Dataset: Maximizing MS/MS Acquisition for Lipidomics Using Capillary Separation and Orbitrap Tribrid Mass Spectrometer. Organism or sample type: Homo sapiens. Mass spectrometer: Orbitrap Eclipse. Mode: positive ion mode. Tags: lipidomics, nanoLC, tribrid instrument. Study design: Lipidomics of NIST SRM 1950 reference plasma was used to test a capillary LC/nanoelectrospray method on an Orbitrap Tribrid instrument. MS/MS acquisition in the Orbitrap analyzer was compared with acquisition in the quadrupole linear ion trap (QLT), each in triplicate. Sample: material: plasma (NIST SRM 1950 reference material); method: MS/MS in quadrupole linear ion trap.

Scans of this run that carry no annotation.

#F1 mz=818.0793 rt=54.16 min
peak_list:
- mz: 184.134
  intensity: 401
- mz: 355.061
  intensity: 131
- mz: 356.847
  intensity: 435
- mz: 372.678
  intensity: 132
- mz: 442.801
  intensity: 122
- mz: 468.795
  intensity: 180
- mz: 482.228
  intensity: 169
- mz: 496.065
  intensity: 113
- mz: 510.959
  intensity: 218
- mz: 521.862
  intensity: 150
- mz: 525.990
  intensity: 412
- mz: 526.970
  intensity: 315
- mz: 552.982
  intensity: 999
- mz: 557.503
  intensity: 109

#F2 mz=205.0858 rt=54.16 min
peak_list:
- mz: 79.033
  intensity: 133
- mz: 87.057
  intensity: 211
- mz: 96.962
  intensity: 139
- mz: 114.934
  intensity: 380
- mz: 119.067
  intensity: 282
- mz: 125.028
  intensity: 180
- mz: 131.837
  intensity: 151
- mz: 132.950
  intensity: 871
- mz: 148.941
  intensity: 239
- mz: 150.075
  intensity: 535
- mz: 160.104
  intensity: 330
- mz: 164.046
  intensity: 203
- mz: 177.934
  intensity: 999
- mz: 188.045
  intensity: 201

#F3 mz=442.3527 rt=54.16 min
peak_list:
- mz: 58.962
  intensity: 636
- mz: 60.010
  intensity: 237
- mz: 85.114
  intensity: 140
- mz: 99.037
  intensity: 999
- mz: 99.987
  intensity: 184
- mz: 102.111
  intensity: 810
- mz: 117.002
  intensity: 212
- mz: 175.065
  intensity: 123
- mz: 233.044
  intensity: 153
- mz: 326.367
  intensity: 70
- mz: 353.222
  intensity: 208
- mz: 356.655
  intensity: 111
- mz: 372.916
  intensity: 134
- mz: 424.417
  intensity: 73

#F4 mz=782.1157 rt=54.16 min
peak_list:
- mz: 88.089
  intensity: 325
- mz: 184.066
  intensity: 999
- mz: 184.923
  intensity: 153
- mz: 471.888
  intensity: 47
- mz: 528.912
  intensity: 74
- mz: 555.958
  intensity: 117
- mz: 573.883
  intensity: 53
- mz: 587.522
  intensity: 47
- mz: 588.008
  intensity: 70

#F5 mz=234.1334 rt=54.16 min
peak_list:
- mz: 56.990
  intensity: 999
- mz: 95.053
  intensity: 69
- mz: 101.063
  intensity: 61
- mz: 119.074
  intensity: 47
- mz: 123.069
  intensity: 93
- mz: 179.058
  intensity: 897
- mz: 217.088
  intensity: 54

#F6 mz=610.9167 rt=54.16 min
peak_list:
- mz: 73.010
  intensity: 172
- mz: 91.037
  intensity: 90
- mz: 221.152
  intensity: 125
- mz: 239.067
  intensity: 242
- mz: 284.911
  intensity: 139
- mz: 300.070
  intensity: 193
- mz: 354.839
  intensity: 218
- mz: 355.167
  intensity: 348
- mz: 356.071
  intensity: 999
- mz: 420.810
  intensity: 88
- mz: 462.906
  intensity: 100
- mz: 468.988
  intensity: 105
- mz: 510.847
  intensity: 123
- mz: 543.059
  intensity: 138

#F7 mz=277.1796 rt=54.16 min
peak_list:
- mz: 56.984
  intensity: 999
- mz: 82.906
  intensity: 364
- mz: 85.037
  intensity: 245
- mz: 124.072
  intensity: 235
- mz: 165.907
  intensity: 244
- mz: 174.878
  intensity: 238
- mz: 176.180
  intensity: 514
- mz: 190.168
  intensity: 293
- mz: 203.081
  intensity: 358
- mz: 217.871
  intensity: 322
- mz: 222.246
  intensity: 405
- mz: 231.999
  intensity: 359
- mz: 235.838
  intensity: 345
- mz: 236.288
  intensity: 476

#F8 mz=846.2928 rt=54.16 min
peak_list:
- mz: 73.943
  intensity: 178
- mz: 148.914
  intensity: 355
- mz: 165.945
  intensity: 159
- mz: 221.051
  intensity: 383
- mz: 225.104
  intensity: 999
- mz: 238.826
  intensity: 361
- mz: 239.146
  intensity: 968
- mz: 294.998
  intensity: 390
- mz: 298.818
  intensity: 278
- mz: 299.124
  intensity: 486
- mz: 359.082
  intensity: 185
- mz: 369.018
  intensity: 209
- mz: 528.038
  intensity: 229
- mz: 589.485
  intensity: 267

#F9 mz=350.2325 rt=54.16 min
peak_list:
- mz: 56.933
  intensity: 162
- mz: 70.966
  intensity: 232
- mz: 102.109
  intensity: 569
- mz: 151.019
  intensity: 148
- mz: 163.977
  intensity: 166
- mz: 171.110
  intensity: 205
- mz: 206.213
  intensity: 413
- mz: 224.120
  intensity: 139
- mz: 229.089
  intensity: 152
- mz: 230.100
  intensity: 271
- mz: 251.908
  intensity: 358
- mz: 252.249
  intensity: 314
- mz: 294.157
  intensity: 999
- mz: 333.099
  intensity: 155

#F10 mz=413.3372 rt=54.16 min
peak_list:
- mz: 56.952
  intensity: 743
- mz: 58.954
  intensity: 647
- mz: 70.916
  intensity: 410
- mz: 74.029
  intensity: 668
- mz: 85.040
  intensity: 937
- mz: 88.116
  intensity: 999
- mz: 99.885
  intensity: 333
- mz: 101.093
  intensity: 421
- mz: 111.046
  intensity: 868
- mz: 129.129
  intensity: 602
- mz: 249.178
  intensity: 475
- mz: 267.292
  intensity: 716
- mz: 357.996
  intensity: 633
- mz: 395.174
  intensity: 330

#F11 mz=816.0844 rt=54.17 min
peak_list:
- mz: 124.955
  intensity: 64
- mz: 184.049
  intensity: 999
- mz: 383.019
  intensity: 88
- mz: 424.692
  intensity: 62
- mz: 439.653
  intensity: 63
- mz: 466.903
  intensity: 145
- mz: 493.714
  intensity: 89
- mz: 508.856
  intensity: 143
- mz: 577.685
  intensity: 55
- mz: 672.496
  intensity: 57
- mz: 696.235
  intensity: 103
- mz: 756.230
  intensity: 55
- mz: 779.811
  intensity: 66
- mz: 780.673
  intensity: 70

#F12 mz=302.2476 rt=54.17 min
peak_list:
- mz: 54.970
  intensity: 98
- mz: 56.897
  intensity: 100
- mz: 93.061
  intensity: 40
- mz: 99.063
  intensity: 999
- mz: 105.109
  intensity: 72
- mz: 109.117
  intensity: 52
- mz: 141.155
  intensity: 110
- mz: 162.854
  intensity: 62
- mz: 213.136
  intensity: 142

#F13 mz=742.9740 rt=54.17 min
peak_list:
- mz: 184.051
  intensity: 262
- mz: 383.703
  intensity: 172
- mz: 411.869
  intensity: 356
- mz: 426.728
  intensity: 179
- mz: 453.886
  intensity: 281
- mz: 469.033
  intensity: 237
- mz: 495.775
  intensity: 382
- mz: 509.930
  intensity: 291
- mz: 510.854
  intensity: 418
- mz: 511.349
  intensity: 187
- mz: 537.938
  intensity: 999
- mz: 565.132
  intensity: 259
- mz: 577.982
  intensity: 176
- mz: 619.948
  intensity: 810

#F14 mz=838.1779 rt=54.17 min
peak_list:
- mz: 102.039
  intensity: 999
- mz: 184.072
  intensity: 235
- mz: 402.681
  intensity: 87
- mz: 410.821
  intensity: 78
- mz: 426.968
  intensity: 70
- mz: 469.095
  intensity: 137
- mz: 510.836
  intensity: 96
- mz: 525.872
  intensity: 235
- mz: 552.979
  intensity: 432
- mz: 558.050
  intensity: 120
- mz: 585.052
  intensity: 135
- mz: 591.613
  intensity: 90
- mz: 707.318
  intensity: 79
- mz: 792.318
  intensity: 67

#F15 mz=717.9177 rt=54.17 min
peak_list:
- mz: 88.078
  intensity: 999
- mz: 183.972
  intensity: 659
- mz: 357.875
  intensity: 577
- mz: 426.734
  intensity: 603
- mz: 442.774
  intensity: 623
- mz: 471.797
  intensity: 707
- mz: 486.784
  intensity: 713
- mz: 510.926
  intensity: 750
- mz: 513.951
  intensity: 802
- mz: 524.653
  intensity: 694
- mz: 525.106
  intensity: 789
- mz: 553.981
  intensity: 519
- mz: 566.810
  intensity: 538
- mz: 659.002
  intensity: 625

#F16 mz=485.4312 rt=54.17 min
peak_list:
- mz: 59.015
  intensity: 999
- mz: 102.120
  intensity: 623
- mz: 123.019
  intensity: 62
- mz: 285.242
  intensity: 70
- mz: 357.757
  intensity: 163
- mz: 374.230
  intensity: 43
- mz: 401.651
  intensity: 82

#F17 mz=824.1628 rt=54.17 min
peak_list:
- mz: 386.435
  intensity: 115
- mz: 426.463
  intensity: 162
- mz: 426.861
  intensity: 126
- mz: 442.941
  intensity: 171
- mz: 461.735
  intensity: 111
- mz: 468.806
  intensity: 194
- mz: 510.738
  intensity: 306
- mz: 511.066
  intensity: 133
- mz: 525.787
  intensity: 299
- mz: 526.093
  intensity: 142
- mz: 552.082
  intensity: 118
- mz: 553.021
  intensity: 999
- mz: 584.828
  intensity: 392
- mz: 585.177
  intensity: 281

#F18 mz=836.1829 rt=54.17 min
peak_list:
- mz: 168.927
  intensity: 92
- mz: 184.067
  intensity: 999
- mz: 291.003
  intensity: 105
- mz: 356.651
  intensity: 187
- mz: 357.270
  intensity: 181
- mz: 434.384
  intensity: 93
- mz: 466.694
  intensity: 214
- mz: 469.839
  intensity: 189
- mz: 508.944
  intensity: 94
- mz: 510.723
  intensity: 96
- mz: 523.792
  intensity: 160
- mz: 550.896
  intensity: 416
- mz: 551.231
  intensity: 193
- mz: 681.184
  intensity: 96

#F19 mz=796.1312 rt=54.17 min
peak_list:
- mz: 88.037
  intensity: 86
- mz: 102.078
  intensity: 999
- mz: 103.125
  intensity: 150
- mz: 128.129
  intensity: 57
- mz: 184.189
  intensity: 195
- mz: 356.865
  intensity: 50
- mz: 386.174
  intensity: 43
- mz: 490.836
  intensity: 48
- mz: 555.863
  intensity: 260
- mz: 564.487
  intensity: 109
- mz: 587.924
  intensity: 66
- mz: 656.136
  intensity: 47
- mz: 697.204
  intensity: 53

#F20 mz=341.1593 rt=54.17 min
peak_list:
- mz: 54.903
  intensity: 180
- mz: 56.987
  intensity: 364
- mz: 70.975
  intensity: 140
- mz: 72.999
  intensity: 999
- mz: 74.081
  intensity: 397
- mz: 85.026
  intensity: 188
- mz: 87.925
  intensity: 109
- mz: 91.102
  intensity: 668
- mz: 92.098
  intensity: 241
- mz: 99.016
  intensity: 451
- mz: 100.047
  intensity: 331
- mz: 102.113
  intensity: 188
- mz: 325.810
  intensity: 317
- mz: 326.167
  intensity: 187

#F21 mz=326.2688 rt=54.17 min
peak_list:
- mz: 56.996
  intensity: 117
- mz: 58.988
  intensity: 365
- mz: 71.005
  intensity: 87
- mz: 83.077
  intensity: 53
- mz: 88.054
  intensity: 115
- mz: 88.960
  intensity: 44
- mz: 117.011
  intensity: 53
- mz: 165.082
  intensity: 67
- mz: 174.981
  intensity: 50
- mz: 182.884
  intensity: 66
- mz: 242.035
  intensity: 999
- mz: 283.787
  intensity: 61
- mz: 307.977
  intensity: 90

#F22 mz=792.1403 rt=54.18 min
peak_list:
- mz: 102.128
  intensity: 999
- mz: 183.866
  intensity: 282
- mz: 184.174
  intensity: 449
- mz: 197.845
  intensity: 137
- mz: 315.333
  intensity: 252
- mz: 411.962
  intensity: 91
- mz: 468.846
  intensity: 91
- mz: 514.866
  intensity: 125
- mz: 548.918
  intensity: 315
- mz: 549.747
  intensity: 112
- mz: 552.822
  intensity: 149
- mz: 580.827
  intensity: 116
- mz: 670.387
  intensity: 162
- mz: 686.739
  intensity: 89

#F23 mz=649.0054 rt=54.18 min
peak_list:
- mz: 356.824
  intensity: 518
- mz: 357.138
  intensity: 255
- mz: 371.774
  intensity: 289
- mz: 398.960
  intensity: 771
- mz: 422.702
  intensity: 282
- mz: 438.075
  intensity: 225
- mz: 440.800
  intensity: 999
- mz: 441.352
  intensity: 407
- mz: 456.099
  intensity: 288
- mz: 483.022
  intensity: 528
- mz: 497.780
  intensity: 335
- mz: 525.089
  intensity: 240
- mz: 548.987
  intensity: 717
- mz: 567.339
  intensity: 294

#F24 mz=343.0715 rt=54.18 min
peak_list:
- mz: 72.982
  intensity: 890
- mz: 75.097
  intensity: 189
- mz: 91.025
  intensity: 528
- mz: 102.046
  intensity: 237
- mz: 104.989
  intensity: 545
- mz: 115.131
  intensity: 193
- mz: 163.042
  intensity: 999
- mz: 211.167
  intensity: 468
- mz: 227.107
  intensity: 136
- mz: 255.145
  intensity: 370
- mz: 283.022
  intensity: 193
- mz: 300.866
  intensity: 129
- mz: 325.291
  intensity: 267
- mz: 326.829
  intensity: 286

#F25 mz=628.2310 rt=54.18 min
peak_list:
- mz: 102.064
  intensity: 736
- mz: 221.116
  intensity: 586
- mz: 223.026
  intensity: 678
- mz: 225.092
  intensity: 456
- mz: 226.018
  intensity: 435
- mz: 227.141
  intensity: 873
- mz: 239.033
  intensity: 512
- mz: 241.183
  intensity: 597
- mz: 296.127
  intensity: 449
- mz: 300.981
  intensity: 705
- mz: 353.659
  intensity: 626
- mz: 355.074
  intensity: 999
- mz: 357.226
  intensity: 432
- mz: 372.036
  intensity: 500

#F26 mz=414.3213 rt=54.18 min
peak_list:
- mz: 57.035
  intensity: 53
- mz: 59.954
  intensity: 226
- mz: 74.072
  intensity: 59
- mz: 88.081
  intensity: 187
- mz: 102.099
  intensity: 999
- mz: 193.144
  intensity: 47
- mz: 308.233
  intensity: 128
- mz: 356.852
  intensity: 80
- mz: 358.653
  intensity: 77

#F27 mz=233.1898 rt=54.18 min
peak_list:
- mz: 56.930
  intensity: 999
- mz: 58.944
  intensity: 244
- mz: 68.999
  intensity: 382
- mz: 80.991
  intensity: 219
- mz: 105.013
  intensity: 223
- mz: 121.098
  intensity: 299
- mz: 131.003
  intensity: 258
- mz: 135.090
  intensity: 200
- mz: 145.054
  intensity: 231
- mz: 147.012
  intensity: 262
- mz: 173.000
  intensity: 243
- mz: 177.168
  intensity: 393
- mz: 187.176
  intensity: 198
- mz: 215.055
  intensity: 615

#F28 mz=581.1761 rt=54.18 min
peak_list:
- mz: 102.125
  intensity: 245
- mz: 197.034
  intensity: 414
- mz: 353.756
  intensity: 711
- mz: 381.110
  intensity: 210
- mz: 381.687
  intensity: 888
- mz: 382.118
  intensity: 496
- mz: 396.816
  intensity: 165
- mz: 411.080
  intensity: 145
- mz: 412.124
  intensity: 420
- mz: 423.785
  intensity: 999
- mz: 465.778
  intensity: 742
- mz: 507.773
  intensity: 145
- mz: 508.168
  intensity: 298
- mz: 550.124
  intensity: 227

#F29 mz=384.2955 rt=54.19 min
peak_list:
- mz: 57.024
  intensity: 469
- mz: 58.978
  intensity: 999
- mz: 88.063
  intensity: 379
- mz: 95.005
  intensity: 159
- mz: 97.061
  intensity: 183
- mz: 102.100
  intensity: 428
- mz: 109.082
  intensity: 127
- mz: 117.127
  intensity: 175
- mz: 175.177
  intensity: 145
- mz: 198.018
  intensity: 130
- mz: 328.306
  intensity: 129
- mz: 338.353
  intensity: 403
- mz: 356.100
  intensity: 151
- mz: 356.919
  intensity: 835

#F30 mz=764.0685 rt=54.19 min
peak_list:
- mz: 88.077
  intensity: 326
- mz: 102.079
  intensity: 999
- mz: 468.786
  intensity: 43
- mz: 538.894
  intensity: 65
- mz: 620.804
  intensity: 130
